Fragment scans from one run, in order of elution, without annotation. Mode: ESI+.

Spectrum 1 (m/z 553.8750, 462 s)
#mz;Rel. Int. %
85.1025;25.4
89.0610;64.6
107.0712;22.0
133.0848;100.0
144.0756;40.3
177.1110;60.4
221.1381;16.3
289.1651;20.1
333.1851;25.9
357.2326;28.6
377.2108;20.3
419.2269;20.8
551.3503;53.2
552.3516;46.6

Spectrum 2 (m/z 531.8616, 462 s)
#mz;Rel. Int. %
89.0597;33.3
133.0851;100.0
144.0801;32.6
166.0957;44.2
177.1123;79.4
289.1663;31.4
331.1696;29.5
333.1884;51.6

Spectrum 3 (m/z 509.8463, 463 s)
#mz;Rel. Int. %
87.0443;26.8
89.0589;46.1
133.0867;95.0
144.0784;40.1
166.0932;29.1
177.1113;50.5
333.1811;37.1
507.3341;100.0
508.3244;32.1

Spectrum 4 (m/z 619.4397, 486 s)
#mz;Rel. Int. %
269.9373;2.9
289.9422;3.0
291.9386;3.2
311.9492;2.3
331.9536;6.0
333.9501;4.1
351.9604;5.3
352.9466;2.4
353.9564;4.4
373.9635;3.5
391.9766;3.2
393.9702;15.8
395.9658;2.3
411.9826;2.5
413.9758;11.6
415.9708;10.1
455.9865;15.5
457.9907;4.2
475.9938;14.0
477.9879;33.3
495.9987;2.9
539.9141;2.6
540.0054;75.5
541.0059;6.0
558.0149;29.6
559.0223;3.4
602.0221;2.5
619.4401;100.0

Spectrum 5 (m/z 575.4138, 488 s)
#mz;Rel. Int. %
133.0851;5.2
575.4122;100.0

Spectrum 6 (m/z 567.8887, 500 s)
#mz;Rel. Int. %
89.0592;33.6
133.0856;29.6
144.0734;16.3
282.2798;51.4
300.2889;100.0
301.2936;13.5
310.3090;23.9
312.3245;13.9
328.3165;23.8

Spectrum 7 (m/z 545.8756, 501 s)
#mz;Rel. Int. %
89.0604;67.2
133.0853;100.0
337.2093;37.1
377.2148;33.6

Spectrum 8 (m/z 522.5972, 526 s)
#mz;Rel. Int. %
184.0704;3.9
203.0479;4.0
347.0967;6.0
365.1024;5.4
522.5982;100.0

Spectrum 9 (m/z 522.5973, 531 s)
#mz;Rel. Int. %
184.0723;6.2
270.3188;6.6
365.1021;5.5
522.5978;100.0

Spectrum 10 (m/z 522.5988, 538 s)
#mz;Rel. Int. %
365.1144;4.2
522.5968;100.0

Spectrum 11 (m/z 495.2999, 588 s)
#mz;Rel. Int. %
184.0722;1.5
242.2828;2.3
270.3178;1.2
495.3001;100.0

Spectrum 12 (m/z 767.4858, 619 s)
#mz;Rel. Int. %
184.0726;100.0
185.0757;4.1
195.0025;44.7
573.4888;6.6
574.4924;3.0
595.4705;3.8
767.4810;11.9

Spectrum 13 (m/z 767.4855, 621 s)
#mz;Rel. Int. %
184.0731;100.0
185.0753;3.2
195.0027;77.7
196.0038;2.1
573.4882;11.4
574.4899;7.9
575.4953;2.3
595.4692;5.3
596.4716;2.8
767.4835;18.4

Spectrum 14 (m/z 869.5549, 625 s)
#mz;Rel. Int. %
520.2558;2.6
533.2532;28.4
534.2591;10.8
535.2648;1.8
573.4824;1.4
591.2653;1.7
592.2701;22.2
593.1743;2.0
593.2751;70.7
594.2777;24.2
595.2836;3.8
869.5574;100.0

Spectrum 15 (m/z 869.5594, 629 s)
#mz;Rel. Int. %
520.2488;1.4
533.2557;24.4
534.2561;10.0
535.2567;1.8
592.2710;26.5
593.2759;67.0
594.2792;22.6
595.2831;6.3
869.5582;100.0

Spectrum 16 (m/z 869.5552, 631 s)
#mz;Rel. Int. %
533.2548;21.3
534.2578;9.7
535.2627;1.8
592.2690;21.4
593.2756;58.8
594.2778;22.2
595.2812;4.0
869.5598;100.0

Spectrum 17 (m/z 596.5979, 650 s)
#mz;Rel. Int. %
60.0471;6.7
203.0555;5.6
293.3033;6.1
298.3106;8.5
310.3117;46.0
311.3121;15.0
312.3209;17.7
328.3210;100.0
329.3264;14.7
596.6002;34.2

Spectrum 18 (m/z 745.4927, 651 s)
#mz;Rel. Int. %
95.0857;3.5
109.1001;4.2
148.9969;30.1
239.2378;6.1
261.2175;4.9
313.2744;9.8
335.2571;6.8
465.2300;4.3
573.4898;100.0
574.4942;36.7
575.4935;12.4
576.5066;3.5
577.5112;3.9
597.4902;7.7
598.4962;4.8
599.5095;4.6
600.5133;3.6
601.5253;6.1
602.5236;3.8
603.5430;11.3
604.5307;3.8
619.4686;20.2
620.4709;9.5
621.4917;8.1
623.4979;4.1
625.5125;3.6
743.4661;8.1
743.5874;9.9

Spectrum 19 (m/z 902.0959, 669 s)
#mz;Rel. Int. %
203.1305;4.9
533.3282;11.0
534.3159;5.0
538.2855;4.6
591.3704;7.5
621.2748;12.9
622.2907;4.6
625.2646;10.8
650.3892;4.2
707.4441;6.8
765.4715;4.3
823.5361;4.8
899.5654;9.5
902.0956;100.0

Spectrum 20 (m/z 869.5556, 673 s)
#mz;Rel. Int. %
533.2538;12.5
534.2570;5.1
592.2700;24.7
593.2758;100.0
594.2803;34.5
595.2868;5.5
869.5577;51.9

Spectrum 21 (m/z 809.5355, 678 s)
#mz;Rel. Int. %
184.0729;3.4
534.2638;28.2
535.2692;78.9
536.2739;29.0
537.2790;9.2
809.5364;100.0

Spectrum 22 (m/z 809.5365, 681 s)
#mz;Rel. Int. %
184.0697;3.8
534.2634;30.8
535.1719;3.8
535.2703;93.1
536.2761;38.2
537.2736;13.6
809.5364;100.0

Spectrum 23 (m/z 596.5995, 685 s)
#mz;Rel. Int. %
280.3009;9.5
282.2735;6.4
282.3128;8.6
283.2639;9.3
292.3004;6.4
298.3099;8.2
310.3119;61.1
311.3116;14.3
312.3225;10.7
328.3209;100.0
329.3226;20.8
340.3409;5.2
596.5964;35.7

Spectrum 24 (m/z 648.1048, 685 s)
#mz;Rel. Int. %
389.2505;5.9
467.3000;5.1
645.5344;7.0
648.1065;100.0

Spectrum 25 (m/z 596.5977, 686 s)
#mz;Rel. Int. %
280.3032;7.3
283.2644;8.8
292.3106;6.1
298.3093;8.7
300.2877;5.4
310.3122;77.1
311.3114;10.6
312.3280;25.1
328.3210;100.0
329.3245;25.4
340.3592;7.6
493.5533;6.1
527.1639;9.8
578.5798;8.5
596.6003;46.1

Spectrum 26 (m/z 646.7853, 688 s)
#mz;Rel. Int. %
394.7516;80.9
621.4307;100.0

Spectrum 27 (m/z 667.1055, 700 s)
#mz;Rel. Int. %
157.1089;6.5
417.2594;6.4
475.2863;6.3
649.4117;9.8
651.7756;8.8
652.1098;9.7
667.1031;100.0

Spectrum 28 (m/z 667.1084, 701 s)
#mz;Rel. Int. %
117.9591;7.5
423.2566;5.4
496.3326;6.4
563.3727;7.2
591.3743;8.3
621.4199;5.4
651.7773;8.1
652.1047;6.1
652.4388;7.1
667.1074;100.0

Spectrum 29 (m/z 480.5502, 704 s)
#mz;Rel. Int. %
478.5284;5.1
480.5520;100.0

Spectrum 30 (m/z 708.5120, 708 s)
#mz;Rel. Int. %
439.2065;10.2
440.1946;5.2
465.3711;3.8
495.2672;63.6
496.2728;21.7
497.2763;7.0
551.3299;77.6
552.3342;37.9
607.3892;100.0
608.3938;44.0
609.3941;9.5
663.3539;3.5
663.4552;88.3
664.4564;38.5
665.4576;6.8
705.5549;3.7
706.4590;3.4
708.5204;4.2

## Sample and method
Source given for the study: food metagenome
Instrument: maXis
Sample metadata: food category: food_source_complex; method: C18 reverse phase UHPLC, ESI positive, Bruker maXis impact HD; extract: ethanol-water (19:1); setting: solid material, frozen; material: Yogurt_fruit_variety_whole_milk
Study: GFOP - Food - Beverage - Data set 1
